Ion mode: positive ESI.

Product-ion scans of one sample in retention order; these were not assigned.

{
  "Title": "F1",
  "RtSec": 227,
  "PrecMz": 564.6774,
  "msms": [[562.306,19],[562.259,17],[561.334,17],[549.297,14],[547.287,14],[424.159,15],[407.205,15],[377.203,17],[335.191,26],[271.126,14],[243.152,17],[199.130,17],[177.114,42],[175.100,18],[167.072,16],[166.083,15],[159.084,18],[155.104,33],[133.087,100],[111.077,18],[89.058,27],[85.070,23]]
}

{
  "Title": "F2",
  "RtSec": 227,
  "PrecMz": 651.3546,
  "msms": [[651.358,100],[649.394,12],[649.329,21],[648.398,7],[648.347,9],[636.349,7],[506.677,5],[479.262,5],[466.278,7],[422.234,5],[409.210,5],[375.278,5],[339.210,6],[335.675,5],[335.188,6],[325.143,10],[321.160,6],[236.126,6],[232.132,7],[184.076,10],[135.118,8],[135.091,5]]
}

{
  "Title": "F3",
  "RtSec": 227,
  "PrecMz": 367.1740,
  "msms": [[367.174,100],[365.230,35],[365.197,42],[350.168,8],[349.207,15],[347.229,11],[331.192,9],[319.116,12],[296.156,8],[285.175,10],[260.140,14],[211.095,10],[209.119,12],[183.075,10],[181.084,9],[179.073,15],[167.119,9],[165.123,11],[150.066,9],[135.079,10],[127.084,8],[109.063,8]]
}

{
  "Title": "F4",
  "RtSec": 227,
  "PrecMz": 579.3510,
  "msms": [[579.346,100],[577.329,84],[577.209,10],[576.343,17],[576.257,21],[544.290,11],[449.216,11],[363.175,12],[355.170,13],[265.845,13],[265.164,27],[212.135,10],[190.120,21],[189.108,11],[177.113,63],[167.072,11],[155.100,16],[133.085,52],[124.082,36],[102.069,33],[89.061,39],[80.055,19]]
}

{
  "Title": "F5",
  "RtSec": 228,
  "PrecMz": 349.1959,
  "msms": [[349.198,100],[347.174,25],[333.202,9],[332.180,8],[331.170,8],[292.155,11],[291.154,14],[291.110,8],[275.132,8],[273.156,10],[265.131,12],[261.148,10],[244.043,8],[233.113,13],[228.114,8],[224.101,10],[209.120,15],[185.087,8],[169.105,8],[140.081,9],[136.122,8],[109.104,16]]
}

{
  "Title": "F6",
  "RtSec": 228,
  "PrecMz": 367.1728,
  "msms": [[365.194,100],[365.155,19],[349.228,20],[331.172,19],[279.160,27],[267.152,29],[261.153,17],[254.159,18],[249.148,21],[247.099,16],[231.183,20],[225.112,17],[219.139,21],[207.143,24],[189.116,15],[185.033,19],[181.080,20],[161.100,25],[147.073,15],[137.089,15],[121.104,15],[121.060,20]]
}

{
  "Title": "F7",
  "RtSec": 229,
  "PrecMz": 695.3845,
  "msms": [[695.385,100],[693.444,13],[693.375,26],[693.298,17],[491.191,10],[476.680,11],[411.195,11],[409.252,10],[395.252,10],[389.197,14],[361.149,14],[339.109,14],[334.120,15],[311.081,11],[251.167,11],[237.080,11],[229.160,10],[229.114,11],[215.121,11],[209.051,17],[166.121,10],[166.077,11]]
}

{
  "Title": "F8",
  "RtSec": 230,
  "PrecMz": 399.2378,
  "msms": [[399.234,100],[397.235,16],[397.186,11],[397.148,8],[379.159,6],[363.249,11],[362.236,10],[351.169,7],[299.169,7],[243.164,6],[213.111,11],[211.074,9],[202.110,9],[199.112,10],[181.083,11],[167.106,8],[153.091,11],[137.098,7],[125.098,13],[119.086,16],[113.058,8],[97.062,12]]
}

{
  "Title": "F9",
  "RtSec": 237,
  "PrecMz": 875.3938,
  "msms": [[875.399,12],[872.494,6],[871.482,14],[475.271,6],[475.216,5],[458.178,26],[457.175,100],[454.214,12],[453.205,29],[449.252,8],[441.201,6],[325.197,6],[319.100,7],[305.090,9],[301.091,12],[287.078,5],[263.086,5],[249.067,5],[245.069,13],[231.052,11],[213.039,5],[149.066,6]]
}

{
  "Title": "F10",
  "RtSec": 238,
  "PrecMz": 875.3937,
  "msms": [[875.389,15],[873.471,7],[471.228,4],[471.200,6],[469.186,4],[467.237,6],[461.171,4],[459.180,6],[458.175,17],[457.175,100],[454.214,7],[453.212,29],[441.199,6],[437.203,4],[301.100,6],[287.077,6],[267.133,5],[263.077,5],[245.068,6],[231.056,12],[227.127,4],[227.061,5]]
}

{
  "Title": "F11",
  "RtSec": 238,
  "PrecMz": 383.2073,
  "msms": [[383.203,100],[381.224,15],[381.183,32],[381.154,13],[365.235,13],[363.209,19],[331.184,14],[303.201,12],[263.180,16],[235.083,13],[227.128,29],[213.113,20],[189.108,14],[165.089,24],[157.083,16],[153.091,16],[151.079,12],[137.055,13],[125.100,14],[111.084,11],[109.064,17],[95.085,15]]
}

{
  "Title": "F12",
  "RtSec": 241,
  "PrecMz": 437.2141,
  "msms": [[437.215,100],[435.270,51],[435.235,35],[423.122,5],[419.257,4],[417.267,7],[417.226,2],[377.228,4],[359.157,3],[347.222,3],[319.153,3],[311.180,3],[277.095,2],[241.074,2],[224.092,2],[219.103,2],[189.035,2],[183.068,3],[167.100,2],[161.022,2],[125.096,2],[79.056,2]]
}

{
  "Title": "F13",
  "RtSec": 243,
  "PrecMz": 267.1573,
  "msms": [[267.155,100],[249.183,7],[249.156,10],[249.057,5],[231.100,4],[222.097,6],[195.132,4],[194.110,5],[193.107,5],[187.112,4],[175.101,5],[172.093,4],[171.116,4],[169.067,6],[155.115,5],[143.099,4],[135.078,6],[117.075,4],[108.092,4],[107.075,4],[99.049,5],[94.063,4]]
}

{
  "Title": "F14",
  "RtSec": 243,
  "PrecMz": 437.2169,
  "msms": [[437.217,92],[435.271,100],[435.235,84],[434.259,6],[434.227,11],[422.306,5],[419.234,5],[418.176,7],[417.259,14],[417.014,6],[378.243,5],[324.178,6],[235.097,8],[233.191,5],[233.120,5],[231.141,5],[223.097,6],[221.117,6],[156.012,5],[153.084,5],[123.077,6],[115.077,5]]
}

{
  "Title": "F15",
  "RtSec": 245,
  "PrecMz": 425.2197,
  "msms": [[425.214,100],[423.236,40],[423.194,12],[409.225,15],[407.238,9],[405.235,7],[402.204,10],[371.267,8],[319.196,6],[299.200,6],[284.079,7],[237.159,9],[192.107,6],[191.107,8],[187.099,7],[181.119,7],[170.124,7],[154.093,6],[133.062,7],[121.100,7],[119.086,8],[99.045,8]]
}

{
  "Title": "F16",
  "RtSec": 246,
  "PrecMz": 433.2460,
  "msms": [[431.239,100],[431.207,90],[417.260,25],[417.018,24],[413.225,90],[395.367,24],[365.122,31],[353.197,27],[319.146,31],[293.139,26],[281.121,28],[273.105,25],[249.142,27],[245.135,36],[243.122,29],[240.093,25],[239.126,31],[227.129,28],[215.132,24],[181.046,45],[171.101,27],[151.113,31]]
}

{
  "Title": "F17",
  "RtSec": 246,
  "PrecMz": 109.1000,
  "msms": [[109.101,100],[93.055,6],[81.072,14]]
}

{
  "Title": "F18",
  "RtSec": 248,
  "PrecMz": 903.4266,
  "msms": [[903.432,17],[474.203,5],[473.196,5],[472.193,28],[471.190,100],[455.224,7],[319.110,6],[301.097,17],[283.086,5],[263.082,13],[245.070,17],[227.062,10]]
}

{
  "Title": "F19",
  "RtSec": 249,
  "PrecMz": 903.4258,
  "msms": [[903.427,20],[901.461,4],[472.191,24],[471.190,100],[469.236,5],[457.203,4],[455.227,11],[449.256,6],[319.107,5],[301.097,13],[283.090,5],[263.080,10],[245.139,5],[245.072,17],[227.058,6]]
}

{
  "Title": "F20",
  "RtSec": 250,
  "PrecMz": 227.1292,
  "msms": [[227.129,100],[223.119,7],[221.071,7],[214.118,8],[210.157,13],[209.176,7],[209.132,10],[194.100,8],[189.108,11],[184.076,7],[172.083,10],[164.087,8],[148.056,8],[136.124,10],[127.110,8],[123.086,8],[109.102,17],[107.086,14],[101.104,10],[100.040,11],[93.069,11],[85.065,8]]
}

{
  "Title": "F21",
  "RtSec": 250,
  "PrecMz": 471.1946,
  "msms": [[471.191,100],[469.263,12],[469.219,9],[468.274,9],[455.231,12],[453.248,7],[451.313,8],[433.215,8],[323.194,11],[319.107,8],[304.110,9],[301.098,13],[263.084,19],[245.138,8],[245.069,16],[231.042,8],[227.058,12],[216.124,7],[209.046,9],[189.108,8],[147.080,10],[139.075,13]]
}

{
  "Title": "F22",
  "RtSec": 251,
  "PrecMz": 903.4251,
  "msms": [[903.429,9],[473.198,5],[472.191,20],[471.190,100],[319.107,7],[301.096,9],[263.080,8],[245.071,12],[227.059,9]]
}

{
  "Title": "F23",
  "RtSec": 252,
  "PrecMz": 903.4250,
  "msms": [[903.422,6],[473.196,5],[472.194,22],[471.190,100],[455.223,4],[319.107,5],[301.094,10],[263.077,6],[245.071,8],[227.059,6]]
}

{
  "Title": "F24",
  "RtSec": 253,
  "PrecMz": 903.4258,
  "msms": [[903.427,8],[472.196,26],[471.191,100],[455.229,6],[319.105,5],[301.095,10],[263.081,7],[245.072,13],[227.058,6]]
}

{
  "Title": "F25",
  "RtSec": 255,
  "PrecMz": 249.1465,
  "msms": [[249.146,100],[247.122,4],[233.121,4],[231.098,4],[230.103,6],[227.112,5],[227.058,3],[225.051,6],[221.183,3],[207.045,4],[204.136,2],[195.136,5],[194.062,4],[172.055,4],[165.080,4],[157.059,3],[151.108,3],[137.092,2],[136.089,3],[109.062,2],[106.062,4],[85.062,5]]
}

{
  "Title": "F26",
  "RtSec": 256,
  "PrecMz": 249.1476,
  "msms": [[249.146,100],[247.136,5],[239.135,6],[232.133,4],[231.136,4],[231.013,3],[227.109,5],[215.766,3],[215.135,3],[201.100,5],[191.104,4],[189.095,4],[178.220,4],[177.020,3],[147.073,4],[135.079,3],[123.115,3],[117.092,4],[115.109,5],[105.063,4],[99.040,3],[79.052,3]]
}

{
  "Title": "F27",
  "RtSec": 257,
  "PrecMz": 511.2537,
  "msms": [[511.252,100],[509.309,17],[509.270,24],[508.335,5],[508.269,8],[495.235,5],[481.269,5],[473.252,6],[359.246,4],[251.161,6],[251.121,8],[233.118,5],[207.109,4],[190.129,4],[181.084,5],[173.084,4],[154.071,5],[147.079,5],[143.109,5],[137.105,5],[127.118,4],[123.080,6]]
}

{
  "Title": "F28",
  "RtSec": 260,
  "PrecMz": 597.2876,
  "msms": [[597.279,94],[595.341,100],[594.401,17],[594.334,43],[577.307,12],[559.282,15],[541.299,15],[454.256,12],[435.242,17],[381.232,12],[353.154,13],[335.120,12],[309.168,11],[301.097,12],[269.137,12],[267.158,12],[227.151,13],[209.113,13],[193.122,15],[184.074,14],[135.079,11],[126.098,11]]
}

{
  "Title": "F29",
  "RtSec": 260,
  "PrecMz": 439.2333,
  "msms": [[439.232,100],[437.280,8],[437.226,15],[436.285,4],[422.269,5],[421.262,4],[343.115,3],[315.192,4],[285.019,6],[256.086,4],[237.125,4],[217.093,4],[209.153,4],[209.121,3],[197.071,4],[191.105,5],[183.102,4],[177.134,5],[177.101,3],[139.109,5],[133.087,4],[99.041,4]]
}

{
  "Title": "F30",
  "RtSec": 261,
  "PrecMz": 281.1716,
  "msms": [[281.175,100],[271.140,11],[266.928,15],[255.057,9],[251.108,11],[239.112,9],[235.205,10],[211.074,15],[194.125,10],[183.098,9],[181.125,11],[170.020,15],[169.119,9],[167.100,12],[166.057,11],[157.110,13],[149.099,11],[139.113,11],[137.096,8],[107.048,14],[105.073,13],[81.035,9]]
}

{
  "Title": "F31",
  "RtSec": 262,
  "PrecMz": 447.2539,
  "msms": [[445.235,21],[430.253,11],[429.243,48],[429.187,14],[411.230,18],[261.160,14],[259.153,72],[253.143,38],[245.140,48],[243.122,13],[241.144,20],[239.127,14],[231.128,12],[227.130,52],[213.112,24],[205.051,12],[203.125,13],[193.121,14],[175.101,11],[139.113,16],[133.064,100],[99.046,14]]
}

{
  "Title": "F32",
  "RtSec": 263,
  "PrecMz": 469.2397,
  "msms": [[469.240,100],[467.265,16],[467.228,17],[466.267,7],[466.215,5],[453.257,6],[451.237,6],[435.275,4],[435.239,5],[433.255,5],[309.164,5],[245.138,5],[239.127,5],[225.113,5],[205.124,4],[189.095,5],[149.095,5],[139.109,5],[133.063,8],[123.079,4],[99.043,6],[81.069,4]]
}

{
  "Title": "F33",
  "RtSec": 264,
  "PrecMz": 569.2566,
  "msms": [[569.257,100],[567.313,78],[566.378,42],[566.326,21],[566.298,21],[551.335,14],[551.314,11],[549.264,9],[365.701,11],[347.185,10],[307.188,11],[283.144,13],[265.154,10],[259.088,13],[251.123,12],[245.137,10],[181.129,10],[165.091,11],[149.095,10],[143.105,16],[135.081,11],[97.103,13]]
}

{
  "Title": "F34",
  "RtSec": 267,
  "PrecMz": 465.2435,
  "msms": [[465.245,100],[463.257,32],[462.200,11],[446.263,8],[439.203,7],[430.240,10],[419.274,7],[405.214,9],[351.200,7],[321.172,8],[304.066,7],[231.125,10],[209.110,7],[208.079,10],[205.121,8],[191.102,9],[147.081,10],[139.075,8],[135.079,8],[127.074,12],[123.043,12],[99.046,8]]
}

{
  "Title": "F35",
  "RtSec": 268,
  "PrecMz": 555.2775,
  "msms": [[555.276,100],[553.281,56],[552.363,32],[552.307,14],[539.352,14],[539.290,13],[537.347,13],[535.358,17],[531.294,14],[367.160,20],[294.141,12],[293.177,12],[234.121,11],[211.096,16],[184.074,12],[155.106,11],[149.095,15],[143.107,23],[137.061,14],[133.108,14],[125.095,11],[123.116,12]]
}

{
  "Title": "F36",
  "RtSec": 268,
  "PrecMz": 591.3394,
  "msms": [[589.371,49],[589.290,100],[588.302,23],[573.324,43],[556.319,35],[555.324,65],[553.294,23],[535.327,26],[477.246,32],[404.255,26],[403.227,31],[387.265,23],[387.229,43],[347.185,25],[333.168,27],[245.135,38],[231.130,36],[227.128,44],[205.125,31],[189.114,25],[165.089,24],[97.100,24]]
}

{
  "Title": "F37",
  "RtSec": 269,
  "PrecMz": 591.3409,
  "msms": [[589.299,100],[573.321,25],[573.293,22],[571.318,18],[555.309,20],[536.299,14],[403.234,33],[387.234,25],[379.205,20],[377.193,13],[323.188,14],[305.176,13],[249.135,16],[245.139,36],[227.124,29],[217.142,20],[191.078,13],[189.113,16],[175.072,12],[163.044,13],[151.075,16],[125.097,22]]
}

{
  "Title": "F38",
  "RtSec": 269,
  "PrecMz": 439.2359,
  "msms": [[437.326,19],[437.275,57],[437.246,100],[436.269,64],[429.249,18],[421.214,20],[405.305,20],[328.674,18],[327.200,20],[325.204,17],[321.102,24],[312.112,19],[283.160,28],[251.138,19],[235.111,19],[229.144,21],[205.073,17],[203.112,18],[202.113,18],[180.093,17],[137.096,23],[99.080,26]]
}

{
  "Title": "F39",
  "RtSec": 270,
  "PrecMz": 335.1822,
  "msms": [[335.187,100],[333.205,26],[319.190,7],[305.161,9],[299.126,7],[275.127,8],[271.207,8],[266.132,8],[261.127,7],[239.058,7],[219.091,7],[211.113,7],[175.077,8],[173.064,9],[167.108,14],[161.063,8],[156.150,7],[121.102,7],[109.100,7],[109.064,8],[95.087,14],[83.040,7]]
}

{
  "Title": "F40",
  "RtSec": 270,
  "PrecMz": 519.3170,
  "msms": [[517.311,100],[517.272,87],[503.264,15],[502.319,16],[501.309,26],[483.294,19],[419.201,14],[387.241,28],[363.176,13],[359.197,27],[354.696,13],[267.129,13],[255.099,19],[245.136,23],[235.151,16],[231.120,13],[217.111,13],[189.119,14],[123.083,15],[123.037,16],[119.088,15],[82.072,14]]
}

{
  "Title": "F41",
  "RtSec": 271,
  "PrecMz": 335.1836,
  "msms": [[335.182,100],[333.203,19],[304.199,10],[289.215,10],[289.151,7],[279.230,7],[269.179,9],[268.136,7],[259.202,8],[255.102,9],[251.109,8],[247.051,8],[238.127,7],[237.095,11],[235.092,8],[223.054,9],[217.014,7],[175.121,8],[143.088,12],[135.090,7],[131.087,8],[127.077,8]]
}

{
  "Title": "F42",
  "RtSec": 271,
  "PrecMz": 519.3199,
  "msms": [[517.281,100],[517.237,21],[502.311,27],[501.301,38],[483.329,15],[390.211,18],[378.198,17],[359.268,13],[331.191,19],[317.169,20],[293.174,14],[236.136,16],[233.145,14],[231.139,16],[227.125,18],[217.144,15],[191.111,14],[189.112,22],[161.093,15],[145.104,20],[127.083,13],[97.101,13]]
}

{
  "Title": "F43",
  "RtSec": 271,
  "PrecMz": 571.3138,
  "msms": [[569.350,28],[569.274,42],[568.314,30],[555.312,15],[553.307,21],[551.306,14],[535.288,16],[439.210,17],[416.234,22],[415.230,100],[367.174,21],[327.168,14],[287.146,18],[263.076,16],[245.138,15],[227.172,16],[227.127,23],[189.121,20],[181.126,15],[139.072,14],[125.097,15],[123.043,15]]
}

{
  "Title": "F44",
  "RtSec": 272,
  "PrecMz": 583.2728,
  "msms": [[583.273,100],[581.361,19],[581.284,13],[580.361,12],[580.268,4],[569.315,4],[568.353,4],[565.298,5],[563.340,4],[423.199,11],[409.218,4],[409.180,9],[407.239,5],[395.160,6],[363.173,5],[267.093,5],[216.124,4],[213.113,7],[191.108,5],[183.102,4],[151.114,5],[107.087,5]]
}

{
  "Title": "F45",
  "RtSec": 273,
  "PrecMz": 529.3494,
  "msms": [[529.351,100],[527.290,12],[527.241,10],[511.322,7],[509.316,8],[495.274,6],[463.269,7],[459.317,6],[407.188,9],[395.278,7],[350.191,8],[283.091,6],[281.091,7],[231.129,8],[227.130,8],[213.104,7],[171.139,18],[143.105,7],[137.096,6],[135.123,9],[109.060,10],[97.065,6]]
}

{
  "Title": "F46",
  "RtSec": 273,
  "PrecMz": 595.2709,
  "msms": [[595.271,78],[593.343,100],[592.318,22],[579.309,8],[575.315,15],[551.258,9],[421.224,10],[409.231,8],[353.208,8],[323.173,9],[321.172,9],[309.169,8],[293.174,18],[293.147,8],[265.133,13],[209.082,17],[183.100,9],[174.081,9],[171.104,8],[153.089,9],[121.101,9],[95.084,11]]
}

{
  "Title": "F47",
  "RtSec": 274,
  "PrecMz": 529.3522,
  "msms": [[529.352,100],[527.328,24],[527.260,14],[526.349,12],[526.258,13],[515.210,16],[435.283,15],[427.237,13],[381.204,13],[371.209,12],[285.182,13],[271.148,15],[223.142,26],[209.111,11],[207.142,19],[179.071,13],[171.140,20],[163.113,16],[135.084,14],[135.039,13],[133.100,15],[81.068,15]]
}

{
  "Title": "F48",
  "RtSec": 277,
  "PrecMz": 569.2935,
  "msms": [[569.295,100],[567.360,5],[567.309,23],[566.367,9],[566.304,6],[555.352,3],[423.195,3],[409.243,3],[409.186,5],[395.204,4],[389.215,3],[381.188,8],[311.176,4],[293.201,3],[293.133,3],[261.143,4],[251.119,3],[227.130,4],[211.094,5],[183.100,4],[165.131,4],[125.095,4]]
}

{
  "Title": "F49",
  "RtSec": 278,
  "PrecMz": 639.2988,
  "msms": [[639.297,100],[637.375,60],[636.375,6],[623.375,7],[451.193,13],[437.205,7],[380.210,4],[321.169,8],[319.226,6],[309.196,4],[283.133,4],[271.081,4],[247.118,4],[228.131,4],[227.125,5],[225.059,7],[221.117,4],[213.113,4],[189.115,5],[179.108,4],[167.081,4],[85.063,6]]
}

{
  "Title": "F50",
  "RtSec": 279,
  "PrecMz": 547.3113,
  "msms": [[545.349,38],[545.308,32],[545.280,32],[529.303,60],[511.298,22],[415.231,23],[401.209,19],[387.250,31],[387.199,51],[370.232,21],[369.226,24],[359.204,30],[341.192,24],[319.147,13],[245.139,40],[227.127,100],[217.143,14],[213.116,16],[189.111,13],[171.104,14],[125.095,25],[125.058,15]]
}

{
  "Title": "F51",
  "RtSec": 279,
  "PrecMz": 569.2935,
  "msms": [[569.294,100],[567.312,33],[566.380,23],[566.295,11],[549.311,6],[535.323,9],[437.213,8],[415.237,12],[387.238,5],[381.189,5],[326.066,5],[286.080,5],[251.124,5],[245.196,5],[245.139,6],[207.098,6],[189.113,6],[181.087,5],[155.105,9],[151.073,6],[133.098,7],[125.097,5]]
}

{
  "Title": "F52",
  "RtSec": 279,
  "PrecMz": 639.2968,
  "msms": [[639.296,100],[637.372,49],[637.317,19],[636.379,12],[636.339,7],[636.280,4],[604.314,4],[547.309,4],[451.190,7],[437.215,7],[425.210,5],[357.165,3],[353.234,5],[353.160,5],[327.171,4],[309.174,4],[307.194,5],[245.140,6],[229.139,4],[207.099,4],[157.093,4],[133.099,4]]
}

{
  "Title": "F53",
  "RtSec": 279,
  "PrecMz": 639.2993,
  "msms": [[639.299,100],[637.379,46],[637.320,26],[637.228,7],[636.376,16],[636.305,6],[623.341,10],[451.234,7],[451.192,6],[437.217,10],[407.215,7],[371.202,6],[349.192,5],[335.228,6],[319.229,5],[306.180,6],[225.066,7],[213.116,5],[185.125,7],[137.090,7],[133.085,6],[125.095,7]]
}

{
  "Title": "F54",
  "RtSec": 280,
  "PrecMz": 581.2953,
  "msms": [[581.290,100],[579.348,77],[579.245,11],[578.340,30],[563.323,10],[561.327,8],[560.358,8],[521.314,13],[521.255,7],[463.270,10],[409.234,8],[307.193,13],[277.177,8],[274.275,7],[267.166,8],[252.163,7],[252.108,7],[251.170,8],[209.077,13],[189.100,8],[177.088,7],[174.148,7]]
}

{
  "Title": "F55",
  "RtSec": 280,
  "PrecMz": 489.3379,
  "msms": [[489.338,100],[487.275,16],[487.241,7],[486.306,5],[486.258,7],[473.297,6],[452.317,5],[435.309,5],[409.190,5],[350.216,5],[346.165,5],[303.153,6],[286.214,6],[277.107,5],[244.778,5],[239.161,5],[239.103,6],[237.123,5],[235.122,6],[183.110,8],[151.073,6],[136.082,5]]
}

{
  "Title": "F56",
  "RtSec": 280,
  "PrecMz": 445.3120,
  "msms": [[445.312,100],[443.260,13],[428.312,5],[425.256,8],[407.278,7],[389.236,5],[382.198,5],[352.112,6],[291.197,7],[279.103,5],[274.155,6],[265.212,5],[245.138,6],[181.130,5],[177.125,5],[171.112,7],[125.097,6],[109.107,5],[105.067,7],[99.064,5],[83.086,5],[79.057,5]]
}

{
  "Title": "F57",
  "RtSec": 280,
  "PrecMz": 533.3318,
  "msms": [[531.393,26],[531.303,73],[531.265,42],[530.272,23],[526.233,23],[519.319,21],[518.324,46],[516.333,24],[515.318,100],[515.282,24],[497.311,21],[387.233,24],[373.225,65],[355.212,40],[335.186,34],[245.142,59],[217.146,40],[189.111,29],[184.076,48],[175.098,19],[165.090,44],[111.079,26]]
}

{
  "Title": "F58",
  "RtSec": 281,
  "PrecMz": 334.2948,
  "msms": [[334.297,100],[317.215,12],[286.273,20],[281.188,6],[279.235,9],[259.149,8],[255.235,6],[253.195,6],[245.213,6],[242.248,17],[217.120,10],[215.137,8],[210.221,8],[205.162,6],[178.094,9],[178.049,6],[173.099,7],[153.990,6],[151.096,7],[109.096,7],[91.052,8],[85.062,6]]
}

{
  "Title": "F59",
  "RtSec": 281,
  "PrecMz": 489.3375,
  "msms": [[489.338,100],[487.331,5],[487.236,13],[470.352,5],[453.306,4],[375.226,5],[338.252,5],[317.175,7],[295.188,5],[287.137,4],[285.194,6],[281.166,4],[241.153,5],[223.035,4],[193.135,4],[163.111,5],[162.110,5],[151.076,5],[149.059,6],[135.082,5],[97.070,5],[81.071,5]]
}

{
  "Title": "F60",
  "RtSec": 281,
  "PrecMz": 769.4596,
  "msms": [[769.453,100],[767.473,13],[767.391,28],[766.458,6],[766.313,7],[626.294,7],[511.232,6],[465.270,6],[453.204,7],[416.712,6],[414.206,7],[407.208,7],[401.217,6],[396.250,6],[379.174,6],[360.287,8],[321.168,9],[274.285,6],[229.120,11],[223.135,9],[209.099,7],[184.066,8]]
}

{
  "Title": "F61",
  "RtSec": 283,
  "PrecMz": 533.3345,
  "msms": [[531.290,100],[531.222,15],[530.272,15],[518.327,27],[515.313,66],[513.277,17],[497.311,25],[497.284,17],[387.240,56],[374.226,31],[373.218,42],[355.209,36],[345.213,23],[245.140,22],[227.127,45],[217.141,22],[213.115,19],[211.207,16],[193.118,18],[184.071,49],[165.089,16],[125.094,27]]
}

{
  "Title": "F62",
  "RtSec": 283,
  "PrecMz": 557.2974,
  "msms": [[555.311,100],[554.327,12],[554.300,10],[539.283,8],[537.387,7],[521.312,7],[503.346,6],[477.272,7],[457.259,7],[401.228,10],[387.247,6],[345.207,7],[286.136,8],[280.198,6],[267.158,6],[245.137,16],[227.131,11],[217.089,7],[175.088,8],[143.104,8],[143.086,6],[99.043,10]]
}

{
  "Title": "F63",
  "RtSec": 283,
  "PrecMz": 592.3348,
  "msms": [[592.339,73],[590.296,45],[589.344,62],[589.295,57],[573.380,32],[573.336,34],[557.293,43],[537.337,34],[415.230,31],[409.180,38],[387.207,39],[335.187,30],[309.170,27],[228.131,44],[227.128,100],[213.113,33],[191.099,27],[189.111,32],[185.131,28],[179.106,36],[167.105,29],[125.094,34]]
}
